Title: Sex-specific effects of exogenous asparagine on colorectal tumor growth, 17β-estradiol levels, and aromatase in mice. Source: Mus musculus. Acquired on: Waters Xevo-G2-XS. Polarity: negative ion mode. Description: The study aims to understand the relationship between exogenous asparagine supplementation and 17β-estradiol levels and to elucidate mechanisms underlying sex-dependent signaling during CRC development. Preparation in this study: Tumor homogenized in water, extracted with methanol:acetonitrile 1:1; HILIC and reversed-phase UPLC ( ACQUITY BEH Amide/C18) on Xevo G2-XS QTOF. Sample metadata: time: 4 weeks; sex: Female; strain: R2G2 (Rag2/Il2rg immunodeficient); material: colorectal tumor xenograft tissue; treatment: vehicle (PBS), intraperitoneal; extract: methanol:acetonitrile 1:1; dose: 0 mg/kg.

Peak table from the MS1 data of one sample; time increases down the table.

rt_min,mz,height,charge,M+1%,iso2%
2.27,391.284,3.1e3,-,-,-
2.27,257.074,2.1e3,-,-,-
2.27,904.598,1.7e3,1,56,-
2.27,906.611,1.4e3,-,-,-
2.27,908.612,1.3e3,-,-,-
2.27,732.497,1.2e3,-,-,-
2.27,905.593,1.0e3,-,-,-
2.27,848.581,7.2e3,1,50,-
2.27,924.588,9.3e2,-,-,-
2.28,894.614,3.3e3,-,-,-
2.28,761.531,3.0e3,-,-,-
2.28,942.574,2.0e3,-,-,-
2.28,889.577,1.6e3,-,-,-
2.28,941.573,1.5e3,-,-,-
2.28,241.071,1.2e3,-,-,-
2.28,147.064,9.2e2,-,-,-
2.28,876.578,8.1e3,1,53,-
2.28,892.604,5.6e3,1,57,-
2.28,938.541,2.9e3,1,75,-
2.28,748.806,2.6e3,-,-,-
2.28,940.556,2.2e3,-,-,-
2.28,327.231,2.1e3,-,-,-
2.28,281.086,1.3e3,-,-,-
2.28,735.520,1.0e3,-,-,-
2.29,891.588,2.3e3,-,-,-
2.29,462.298,1.6e3,-,-,-
2.29,101.005,1.2e3,-,-,-
2.29,747.003,1.2e3,-,-,-
2.29,880.603,7.6e3,1,45,-
2.29,874.564,4.2e3,-,-,-
2.29,128.016,4.2e3,-,-,-
2.29,882.613,3.9e3,1,48,-
2.29,881.604,3.2e3,-,-,-
2.29,895.617,1.8e3,-,-,-
2.30,736.527,5.3e3,1,49,-
2.30,808.614,4.1e3,1,50,-
2.30,884.630,2.6e3,-,-,-
2.30,480.272,2.2e3,-,-,-
2.30,897.636,1.4e3,-,-,-
2.30,943.574,1.3e3,-,-,-
2.30,920.601,1.0e3,-,-,-
2.30,304.234,1.0e3,-,-,-
2.30,864.574,8.7e3,1,51,-
2.30,436.281,3.2e3,1,34,-
2.30,914.542,3.1e3,1,54,-
2.30,750.822,2.1e3,-,-,-
2.30,559.298,1.0e3,-,-,-
2.30,951.611,9.3e2,-,-,-
2.31,882.623,4.1e3,-,-,-
2.31,722.995,2.7e3,-,-,-
2.31,784.619,2.0e3,-,-,-
2.31,418.271,1.8e3,-,-,-
2.31,708.497,1.1e3,-,-,-
2.31,982.595,1.0e3,-,-,-
2.31,956.587,9.9e2,-,-,-
2.31,912.667,9.5e2,-,-,-
2.31,782.602,6.6e3,1,52,-
2.31,776.659,1.5e3,-,-,-
2.32,885.635,1.5e3,-,-,-
2.32,914.681,1.3e3,-,-,-
2.32,887.642,1.2e3,-,-,-
2.32,695.469,1.1e3,-,-,-
2.32,555.272,9.9e3,1,33,-
2.32,724.664,2.4e3,-,-,-
2.32,886.657,2.0e3,-,-,-
2.32,557.286,1.8e3,1,37,-
2.32,694.483,1.4e3,1,71,-
2.33,300.038,5.5e3,-,-,-
2.33,860.638,3.9e3,1,44,-
2.33,533.287,2.2e3,1,35,-
2.33,170.081,1.7e3,-,-,-
2.33,900.657,1.2e3,-,-,-
2.33,462.293,1.2e3,-,-,-
2.33,918.566,1.1e3,1,79,-
2.33,1117.788,9.7e2,-,-,-
2.33,872.630,9.4e3,1,46,35
2.33,283.263,3.1e3,-,-,-
2.33,958.579,1.5e3,-,-,-
2.33,957.583,1.1e3,-,-,-
2.33,974.593,9.3e2,-,-,-
2.33,917.582,9.2e2,-,-,-
2.34,796.580,7.6e3,1,40,-
2.34,798.597,4.7e3,1,45,-
2.34,822.585,3.4e3,-,-,-
2.34,531.271,2.9e3,1,38,-
2.34,785.615,9.4e2,-,-,-
2.34,758.597,2.1e3,-,-,-
2.34,830.882,1.9e3,-,-,-
2.34,829.683,9.8e2,-,-,-
2.35,760.545,6.7e3,1,48,-
2.35,1118.282,1.2e3,2,102,-
2.35,849.599,2.5e3,-,-,-
2.35,700.799,2.4e3,-,-,-
2.35,696.493,2.0e3,-,-,-
2.35,790.665,1.3e3,-,-,-
2.35,1116.774,9.6e2,2,103,-
2.36,159.100,1.8e3,-,-,-
2.36,892.560,1.4e3,-,-,-
2.36,831.720,9.8e2,-,-,-
2.37,697.474,3.0e3,-,-,-
2.37,814.559,7.9e3,-,-,-
2.37,818.880,2.2e3,-,-,-
2.37,785.630,9.5e2,-,-,-
2.38,233.151,1.6e3,-,-,-
2.38,802.846,9.9e3,-,-,-
2.38,805.081,2.0e3,-,-,-
2.39,759.575,9.8e2,-,-,-
2.39,821.576,9.4e3,1,41,13
2.39,734.531,2.9e3,-,-,-
2.39,875.617,1.1e3,-,-,-
2.40,763.563,6.7e3,-,-,-
2.40,884.565,1.8e3,-,-,-
2.40,882.548,1.3e3,-,-,-
2.40,803.675,1.4e3,-,-,-
2.40,670.480,1.1e3,-,-,-
2.40,280.235,1.1e3,-,-,-
2.40,743.029,1.0e3,-,-,-
2.41,1103.260,2.1e3,2,108,-
2.41,735.534,1.5e3,-,-,-
2.41,776.829,1.0e3,-,-,-
2.42,1105.280,1.5e3,-,-,-
2.42,927.554,1.5e3,-,-,-
2.42,579.388,1.0e3,-,-,-
2.42,929.568,2.4e3,1,76,59
2.42,948.573,1.2e3,1,82,-
2.43,720.542,4.6e3,-,-,-
2.43,125.999,4.4e3,-,-,-
2.43,883.532,1.5e3,-,-,-
2.43,1092.777,1.1e3,-,-,-
2.43,903.551,1.9e3,-,-,-
2.43,901.538,1.6e3,1,68,-
2.43,169.989,1.5e3,-,-,-
2.43,480.307,1.4e3,-,-,-
2.43,1089.246,1.1e3,-,-,-
2.43,1102.760,1.1e3,-,-,-
2.44,713.490,7.4e3,-,-,-
2.44,686.474,6.4e3,1,43,-
2.44,1090.255,2.1e3,2,130,-
2.44,778.844,1.3e3,-,-,-
2.44,1079.260,1.1e3,1,49,-
2.44,1104.271,2.3e3,2,82,-
2.44,558.286,9.8e2,-,-,-
2.45,822.572,4.3e3,-,-,-
2.45,716.793,3.4e3,-,-,-
2.45,646.479,1.7e3,-,-,-
2.45,1076.741,1.3e3,2,148,-
2.45,736.979,1.3e3,-,-,-
2.45,1064.247,1.1e3,2,103,-
2.45,731.574,4.6e3,-,-,-
2.45,128.016,4.0e3,-,-,-
2.45,1091.763,2.6e3,2,72,-
2.45,904.549,2.0e3,1,67,105
2.45,888.591,1.6e3,-,-,-
2.45,797.575,1.5e3,-,-,-
2.45,835.611,1.4e3,-,-,-
2.46,559.300,2.5e3,1,32,-
2.46,935.576,2.0e3,-,-,-
2.46,814.557,1.4e3,-,-,-
2.46,786.570,1.1e3,-,-,-
2.46,101.005,1.0e3,-,-,-
2.46,956.601,9.5e2,1,95,-
2.46,227.200,9.3e2,-,-,-
2.46,662.473,4.9e3,1,38,-
2.46,808.604,3.6e3,-,-,-
2.46,646.472,1.9e3,-,-,-
2.46,893.575,1.4e3,-,-,-
2.46,1092.766,1.3e3,1,45,-
2.46,681.483,1.1e3,-,-,-
2.46,280.232,1.0e3,-,-,-
2.47,736.515,6.9e3,-,-,-
2.47,533.286,5.7e3,1,27,-
2.47,675.511,5.2e3,1,69,-
2.47,894.592,2.5e3,-,-,-
2.47,906.559,2.2e3,1,84,-
2.47,932.580,2.0e3,-,-,-
2.47,721.482,2.0e3,-,-,-
2.47,859.546,2.0e3,-,-,-
2.47,660.457,1.6e3,1,46,-
2.47,873.597,1.3e3,-,-,-
2.48,712.983,8.4e3,1,31,10
2.48,698.969,5.8e3,-,-,-
2.48,737.498,4.5e3,2,47,-
2.48,685.457,2.9e3,-,-,-
2.48,908.552,2.7e3,1,55,-
2.48,936.579,2.1e3,-,-,-
2.48,738.999,2.1e3,-,-,-
2.48,202.985,2.0e3,-,-,-
2.48,732.577,1.9e3,-,-,-
2.48,922.576,1.9e3,1,71,-
2.48,201.022,1.7e3,-,-,-
2.48,861.572,1.7e3,-,-,-
2.48,1078.761,1.7e3,-,-,-
2.48,879.558,1.2e3,-,-,-
2.48,1105.782,1.2e3,-,-,-
2.48,864.562,1.2e3,-,-,-
2.48,706.490,1.1e3,-,-,-
2.48,708.501,1.1e3,-,-,-
2.48,733.511,1.1e3,-,-,-
2.48,700.980,1.0e3,-,-,-
2.48,283.263,4.9e3,-,-,-
